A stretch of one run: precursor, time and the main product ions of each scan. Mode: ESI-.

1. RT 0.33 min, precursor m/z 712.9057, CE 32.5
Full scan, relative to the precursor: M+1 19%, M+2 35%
Main peaks: [141.016	59.012]
Other peaks: [223.019	156.990]

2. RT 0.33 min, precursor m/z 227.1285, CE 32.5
Main peaks: [227.129	183.138	145.097	145.061]
Other peaks: [129.054	59.012]

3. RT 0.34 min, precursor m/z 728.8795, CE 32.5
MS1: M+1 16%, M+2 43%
Main peaks: [156.990	141.016	59.012]
Other peaks: [336.888	238.994	238.911	116.971]

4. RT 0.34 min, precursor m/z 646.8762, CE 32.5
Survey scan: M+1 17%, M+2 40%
Main peaks: [156.990	59.012]
Other peaks: [254.886	116.971]

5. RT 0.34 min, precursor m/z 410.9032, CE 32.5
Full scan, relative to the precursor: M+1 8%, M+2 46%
Main peaks: [141.016	132.945	116.971	59.012]
Other peaks: [379.869	315.718	156.990	132.989]

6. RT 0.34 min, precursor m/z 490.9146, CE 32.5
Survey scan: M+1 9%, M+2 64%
Main peaks: [156.990	141.016	59.012]
Other peaks: [212.786	84.026]

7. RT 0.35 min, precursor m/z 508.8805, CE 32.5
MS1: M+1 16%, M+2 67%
Main peaks: [156.990	141.015	132.945	116.971	59.012]
Other peaks: [430.920	345.251	343.068	207.053	151.877	97.054	70.015]

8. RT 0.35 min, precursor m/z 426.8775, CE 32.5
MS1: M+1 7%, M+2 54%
Main peaks: [156.990	132.945	59.012]
Other peaks: [411.165	362.308	159.893	92.034	90.959	57.937]

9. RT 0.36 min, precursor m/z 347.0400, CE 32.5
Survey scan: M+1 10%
Main peaks: [347.040	135.030	96.968	78.957]
Other peaks: [211.001	150.979]

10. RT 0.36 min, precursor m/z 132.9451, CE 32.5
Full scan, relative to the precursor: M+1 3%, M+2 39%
Main peaks: [115.002	106.040	91.029	71.012	59.012]
Other peaks: [84.028	69.966	64.018]

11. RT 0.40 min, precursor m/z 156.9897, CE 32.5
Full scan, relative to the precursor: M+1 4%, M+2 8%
Main peaks: [59.012]

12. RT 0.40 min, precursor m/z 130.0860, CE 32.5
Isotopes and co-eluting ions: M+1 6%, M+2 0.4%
Main peaks: [130.086]
Other peaks: [88.039	65.013]

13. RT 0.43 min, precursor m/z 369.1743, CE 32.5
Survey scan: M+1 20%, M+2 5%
Main peaks: [369.175	96.959]
Other peaks: [316.246	291.200	272.225	193.018	86.892	78.958]

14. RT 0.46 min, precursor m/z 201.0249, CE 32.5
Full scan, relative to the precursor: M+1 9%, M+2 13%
Main peaks: [201.025	59.012]
Other peaks: [157.034]

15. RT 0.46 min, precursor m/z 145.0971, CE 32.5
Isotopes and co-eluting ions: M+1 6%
Main peaks: [145.097]
Other peaks: [128.034	127.886	127.049	118.040	109.039	99.079	87.007	81.039	59.012]

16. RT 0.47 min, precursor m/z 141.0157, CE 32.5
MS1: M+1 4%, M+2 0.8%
Main peaks: [59.012]

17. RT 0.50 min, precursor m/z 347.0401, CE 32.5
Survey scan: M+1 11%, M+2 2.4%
Main peaks: [347.039	135.029	96.968	78.957]
Other peaks: [262.312	210.999	105.946]

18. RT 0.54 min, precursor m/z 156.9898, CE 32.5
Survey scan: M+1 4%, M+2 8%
Main peaks: [59.012]

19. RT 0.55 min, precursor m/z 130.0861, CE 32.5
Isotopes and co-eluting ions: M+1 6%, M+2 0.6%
Main peaks: [130.086]
Other peaks: [88.039	65.013]

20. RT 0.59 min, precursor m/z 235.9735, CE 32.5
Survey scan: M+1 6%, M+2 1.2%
Main peaks: [59.012]
Other peaks: [191.983]

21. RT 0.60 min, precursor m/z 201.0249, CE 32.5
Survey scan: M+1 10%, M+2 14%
Main peaks: [201.025	59.012]
Other peaks: [157.035]

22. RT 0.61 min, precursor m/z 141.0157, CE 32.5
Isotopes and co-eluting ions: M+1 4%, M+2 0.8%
Main peaks: [59.012]

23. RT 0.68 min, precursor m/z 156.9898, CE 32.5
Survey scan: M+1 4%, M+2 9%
Main peaks: [59.012]

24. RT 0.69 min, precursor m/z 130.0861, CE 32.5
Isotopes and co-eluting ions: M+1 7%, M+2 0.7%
Main peaks: [130.086]
Other peaks: [88.039	65.013]

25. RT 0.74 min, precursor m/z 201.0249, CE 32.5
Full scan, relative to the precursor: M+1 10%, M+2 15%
Main peaks: [201.025	59.012]
Other peaks: [159.014	157.034]

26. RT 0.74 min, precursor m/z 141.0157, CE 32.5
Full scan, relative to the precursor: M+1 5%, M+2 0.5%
Main peaks: [59.012]

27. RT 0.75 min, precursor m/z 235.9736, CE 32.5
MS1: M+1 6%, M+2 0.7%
Main peaks: [59.012]
Other peaks: [191.983]

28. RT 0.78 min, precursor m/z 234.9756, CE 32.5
Main peaks: [59.012]
Other peaks: [207.952]

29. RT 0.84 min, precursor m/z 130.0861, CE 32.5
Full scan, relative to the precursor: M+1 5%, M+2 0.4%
Main peaks: [130.086]
Other peaks: [88.039	84.080	65.013]

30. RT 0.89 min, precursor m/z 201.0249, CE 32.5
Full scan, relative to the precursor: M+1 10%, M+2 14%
Main peaks: [201.025	59.012]
Other peaks: [157.035]

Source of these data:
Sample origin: Homo sapiens
Mass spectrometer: Thermo Q Exactive Orbitrap
Sample: clinical group: MSUD after liver transplant; method: reversed-phase C18, negative mode; extract: methanol; material: whole blood; chromatography: Reversed phase; Phenomenex Kinetex C18 (30 x 2.1mm,1.7um); disease state: MSUD with transplant
Study: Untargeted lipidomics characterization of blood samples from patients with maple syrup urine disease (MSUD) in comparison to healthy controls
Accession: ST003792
